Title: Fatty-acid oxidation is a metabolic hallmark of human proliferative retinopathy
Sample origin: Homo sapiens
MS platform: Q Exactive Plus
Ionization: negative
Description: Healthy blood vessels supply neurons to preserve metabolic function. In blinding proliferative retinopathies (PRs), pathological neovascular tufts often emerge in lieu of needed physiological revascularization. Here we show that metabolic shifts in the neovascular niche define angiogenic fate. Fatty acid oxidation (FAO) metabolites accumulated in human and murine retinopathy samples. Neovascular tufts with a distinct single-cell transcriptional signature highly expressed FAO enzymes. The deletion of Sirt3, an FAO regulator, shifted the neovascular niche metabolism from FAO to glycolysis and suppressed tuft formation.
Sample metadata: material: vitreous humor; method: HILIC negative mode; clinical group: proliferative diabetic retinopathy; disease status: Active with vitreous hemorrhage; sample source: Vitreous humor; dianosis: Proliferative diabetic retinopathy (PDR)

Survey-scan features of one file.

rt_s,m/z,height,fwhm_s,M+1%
473,175.035,1.5e5,7,-
473,514.302,2.6e5,38,-
473,156.001,1.5e5,58,-
474,115.004,6.8e5,1,-
475,129.019,2.7e5,44,-
475,142.999,1.7e5,1,-
475,365.223,1.6e5,44,-
475,172.951,2.9e5,11,-
476,115.004,6.0e5,1,-
476,493.318,2.7e5,48,-
476,142.999,1.9e5,2,-
477,89.024,1.7e6,2,-
478,313.042,2.1e5,104,-
479,101.024,6.0e5,36,4
479,95.980,4.4e5,8,-
479,142.020,3.9e5,9,-
479,416.270,1.4e5,34,-
479,142.999,1.9e5,2,-
480,145.014,5.9e5,1,-
480,115.004,5.2e5,3,-
480,89.024,1.6e6,2,5
481,108.996,8.8e5,3,-
481,145.014,5.5e5,2,-
481,99.009,1.7e5,42,-
483,175.035,1.5e5,7,-
483,172.951,2.7e5,12,-
483,142.999,2.0e5,11,-
484,175.036,1.5e5,7,-
484,119.017,4.3e5,24,-
484,291.102,1.4e5,37,-
484,175.050,1.7e5,16,-
485,108.996,9.0e5,7,-
485,145.014,5.5e5,1,-
485,71.014,2.2e5,25,-
485,234.992,1.6e5,6,-
486,121.030,6.0e5,2,-
487,95.980,4.7e5,9,-
487,115.004,5.0e5,3,-
488,105.019,1.0e6,3,-
488,133.014,1.8e5,21,-
488,220.065,1.5e5,70,-
488,172.951,3.2e5,7,-
489,212.065,3.1e5,50,-
491,89.024,1.7e6,6,-
491,105.019,9.6e5,4,-
491,116.072,1.8e5,56,-
492,89.024,1.6e6,1,-
492,105.019,9.4e5,2,-
492,145.014,5.6e5,14,-
492,122.033,1.8e5,6,-
492,177.040,7.5e5,40,-
492,119.017,4.0e5,19,-
492,108.996,9.3e5,4,-
492,117.019,4.0e5,9,-
493,250.987,1.9e5,7,-
494,172.951,3.1e5,4,-
495,135.045,2.3e5,8,-
495,216.981,2.2e5,5,-
495,433.105,1.4e5,19,31
496,108.996,9.0e5,6,-
496,179.035,5.9e5,7,10
496,137.024,1.6e5,6,-
497,105.019,8.7e5,2,-
497,254.982,6.9e5,6,10
497,172.951,3.1e5,7,-
497,212.066,3.0e5,44,-
497,142.999,1.7e5,9,-
497,156.001,1.6e5,22,-
497,105.019,9.1e5,2,-
497,95.980,4.7e5,7,-
497,117.019,4.1e5,2,4
498,89.024,1.6e6,6,-
498,163.025,1.9e5,46,-
498,175.050,1.4e5,9,-
499,105.019,9.2e5,1,-
499,76.970,1.6e6,2,-
499,89.024,1.6e6,1,-
499,112.937,8.9e5,5,-
499,117.019,4.3e5,4,-
499,172.951,3.0e5,8,-
499,108.996,8.5e5,2,-
499,142.020,3.2e5,2,-
500,224.971,1.5e5,6,-
500,73.029,1.5e5,45,-
501,116.929,4.5e5,21,-
501,105.019,9.6e5,5,-
501,175.035,1.6e5,14,-
503,142.999,1.4e5,2,-
504,212.066,2.7e5,12,-
504,142.999,1.5e5,1,-
504,89.024,1.6e6,7,-
504,117.019,4.1e5,4,-
504,172.951,3.0e5,9,-
504,115.004,4.5e5,6,-
504,121.030,4.2e5,14,-
504,145.014,4.1e5,2,-
504,471.159,3.3e5,9,-
506,172.952,3.2e5,2,-
506,173.961,1.4e5,27,-
506,175.051,1.4e5,9,-
